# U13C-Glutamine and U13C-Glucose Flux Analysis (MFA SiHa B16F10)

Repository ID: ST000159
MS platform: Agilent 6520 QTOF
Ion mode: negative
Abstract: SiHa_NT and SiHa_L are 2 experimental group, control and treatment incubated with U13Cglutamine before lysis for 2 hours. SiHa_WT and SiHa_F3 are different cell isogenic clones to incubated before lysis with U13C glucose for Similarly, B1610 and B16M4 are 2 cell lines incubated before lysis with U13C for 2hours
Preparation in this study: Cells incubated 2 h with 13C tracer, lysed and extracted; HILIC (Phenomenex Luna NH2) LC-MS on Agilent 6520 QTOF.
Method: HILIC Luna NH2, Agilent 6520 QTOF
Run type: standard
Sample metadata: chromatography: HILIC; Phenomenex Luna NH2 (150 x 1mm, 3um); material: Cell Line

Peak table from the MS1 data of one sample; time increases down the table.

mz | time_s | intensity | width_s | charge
276.934 | 1013 | 1.2e3 | 25 | -
866.007 | 1013 | 1.2e3 | 59 | -
313.910 | 1016 | 1.0e3 | 22 | -
253.020 | 1017 | 9.6e2 | 17 | -
259.817 | 1021 | 2.2e3 | 60 | -
314.911 | 1021 | 1.3e3 | 15 | -
225.046 | 1022 | 1.8e3 | 32 | -
662.102 | 1027 | 2.3e3 | 22 | 1
177.031 | 1027 | 1.9e3 | 7 | -
174.958 | 1028 | 1.3e3 | 15 | -
315.833 | 1028 | 1.2e3 | 9 | -
312.912 | 1029 | 2.2e3 | 17 | -
806.988 | 1030 | 1.1e3 | 110 | -
299.822 | 1031 | 2.2e3 | 19 | -
173.960 | 1031 | 1.3e3 | 19 | -
289.063 | 1031 | 9.7e2 | 9 | -
541.060 | 1031 | 9.1e2 | 19 | -
285.065 | 1033 | 1.0e3 | 9 | -
209.936 | 1034 | 1.5e3 | 21 | -
199.804 | 1034 | 9.2e2 | 7 | -
327.027 | 1035 | 1.2e3 | 16 | -
177.032 | 1036 | 2.2e3 | 14 | -
234.923 | 1036 | 1.8e3 | 7 | -
177.028 | 1039 | 2.1e3 | 31 | -
135.032 | 1039 | 1.6e3 | 21 | -
339.123 | 1039 | 1.5e3 | 54 | -
293.894 | 1039 | 1.1e3 | 17 | -
396.866 | 1039 | 1.0e3 | 11 | -
214.917 | 1039 | 1.0e3 | 15 | -
173.960 | 1040 | 1.6e3 | 16 | -
1001.920 | 1040 | 1.5e3 | 38 | -
253.022 | 1040 | 1.2e3 | 20 | -
496.279 | 1040 | 1.0e3 | 45 | -
338.899 | 1040 | 9.8e2 | 21 | -
211.067 | 1040 | 9.2e2 | 52 | -
234.925 | 1041 | 2.0e3 | 5 | -
136.939 | 1041 | 1.4e3 | 24 | -
364.892 | 1041 | 1.3e3 | 18 | -
285.055 | 1041 | 9.4e2 | 13 | -
370.872 | 1042 | 9.6e2 | 13 | -
306.077 | 1042 | 9.3e2 | 6 | -
233.926 | 1043 | 2.1e3 | 21 | -
396.870 | 1043 | 1.5e3 | 10 | -
287.911 | 1043 | 9.3e2 | 14 | -
335.906 | 1044 | 1.1e3 | 18 | -
261.056 | 1045 | 1.4e3 | 8 | -
312.985 | 1045 | 9.5e2 | 20 | -
136.937 | 1046 | 1.7e3 | 27 | -
265.148 | 1046 | 1.7e3 | 9 | -
176.046 | 1047 | 1.0e3 | 24 | -
252.921 | 1048 | 9.6e2 | 9 | -
241.869 | 1049 | 9.8e2 | 4 | -
260.918 | 1049 | 9.3e2 | 4 | -
400.805 | 1050 | 2.1e3 | 8 | -
441.955 | 1050 | 1.8e3 | 7 | -
219.857 | 1050 | 1.7e3 | 7 | -
433.906 | 1050 | 1.6e3 | 5 | -
391.828 | 1050 | 1.4e3 | 7 | -
432.906 | 1050 | 1.1e3 | 8 | -
394.822 | 1051 | 2.2e3 | 24 | -
397.806 | 1051 | 1.8e3 | 6 | -
411.783 | 1051 | 1.7e3 | 6 | -
518.936 | 1051 | 1.6e3 | 5 | -
216.862 | 1051 | 1.3e3 | 16 | -
463.907 | 1051 | 1.3e3 | 6 | -
353.954 | 1051 | 1.1e3 | 5 | -
330.810 | 1052 | 1.9e3 | 7 | -
454.891 | 1052 | 1.9e3 | 5 | -
410.783 | 1052 | 1.8e3 | 6 | -
250.848 | 1052 | 1.7e3 | 6 | -
408.784 | 1052 | 1.6e3 | 5 | -
253.849 | 1052 | 1.6e3 | 8 | -
252.848 | 1052 | 1.4e3 | 9 | -
866.005 | 1052 | 1.3e3 | 21 | -
1001.914 | 1052 | 1.3e3 | 14 | -
114.935 | 1053 | 2.3e3 | 9 | -
477.772 | 1053 | 2.0e3 | 5 | -
413.781 | 1053 | 1.8e3 | 7 | -
520.935 | 1053 | 1.7e3 | 7 | 1
146.900 | 1053 | 1.6e3 | 14 | -
335.807 | 1053 | 1.6e3 | 8 | -
221.857 | 1053 | 1.5e3 | 11 | -
468.903 | 1053 | 1.3e3 | 5 | -
252.845 | 1053 | 1.1e3 | 9 | -
196.899 | 1053 | 9.6e2 | 4 | -
372.867 | 1054 | 2.2e3 | 11 | -
469.803 | 1054 | 2.0e3 | 10 | -
968.005 | 1054 | 2.0e3 | 87 | -
468.801 | 1054 | 2.0e3 | 6 | -
179.862 | 1054 | 1.2e3 | 9 | -
371.870 | 1054 | 1.0e3 | 7 | -
490.754 | 1055 | 2.5e3 | 7 | 1
576.732 | 1055 | 1.9e3 | 7 | -
180.863 | 1055 | 1.8e3 | 15 | -
479.772 | 1055 | 1.8e3 | 11 | -
466.802 | 1055 | 1.7e3 | 8 | -
177.867 | 1055 | 1.6e3 | 14 | -
144.898 | 1055 | 1.6e3 | 25 | -
176.864 | 1055 | 1.6e3 | 7 | -
1001.921 | 1055 | 1.5e3 | 67 | -
